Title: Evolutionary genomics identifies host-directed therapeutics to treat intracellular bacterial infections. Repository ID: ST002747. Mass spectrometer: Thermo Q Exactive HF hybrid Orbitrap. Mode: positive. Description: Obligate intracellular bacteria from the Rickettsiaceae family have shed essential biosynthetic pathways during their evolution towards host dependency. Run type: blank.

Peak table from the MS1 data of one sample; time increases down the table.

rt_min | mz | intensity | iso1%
1.08 | 102.0913 | 5.1e5 | -
1.08 | 151.0912 | 4.6e5 | -
1.08 | 556.4413 | 4.4e5 | -
1.08 | 628.4984 | 3.6e5 | -
1.09 | 218.1386 | 1.6e6 | -
1.09 | 183.9849 | 1.3e6 | -
1.09 | 403.1345 | 1.2e6 | -
1.09 | 208.1541 | 1.2e6 | -
1.09 | 263.1488 | 7.4e5 | -
1.09 | 187.9807 | 7.2e5 | -
1.09 | 334.9099 | 7.1e5 | -
1.09 | 273.2424 | 6.7e5 | -
1.09 | 266.1595 | 5.0e5 | -
1.09 | 225.1483 | 3.7e5 | -
1.09 | 614.4831 | 3.7e5 | -
1.09 | 320.2065 | 3.2e5 | -
1.09 | 243.1591 | 3.0e5 | -
1.09 | 189.9820 | 3.0e5 | -
1.10 | 367.2687 | 1.1e6 | -
1.10 | 449.8137 | 1.0e6 | -
1.10 | 169.1223 | 6.1e5 | -
1.10 | 123.0804 | 6.1e5 | -
1.10 | 216.1958 | 5.6e5 | -
1.10 | 196.0167 | 4.9e5 | -
1.10 | 338.3414 | 4.6e5 | -
1.10 | 184.9758 | 4.1e5 | -
1.10 | 236.0852 | 4.0e5 | -
1.10 | 82.2274 | 4.0e5 | -
1.10 | 141.0910 | 3.7e5 | -
1.10 | 142.9837 | 3.5e5 | -
1.10 | 230.0844 | 3.5e5 | -
1.10 | 155.9903 | 3.4e5 | -
1.10 | 137.0960 | 3.3e5 | -
1.10 | 167.1067 | 3.3e5 | -
1.10 | 358.8221 | 3.2e5 | -
1.10 | 271.2267 | 3.2e5 | -
1.10 | 392.7924 | 2.8e5 | -
1.10 | 153.0910 | 2.8e5 | -
1.10 | 136.9999 | 1.2e6 | -
1.10 | 182.0220 | 1.2e6 | -
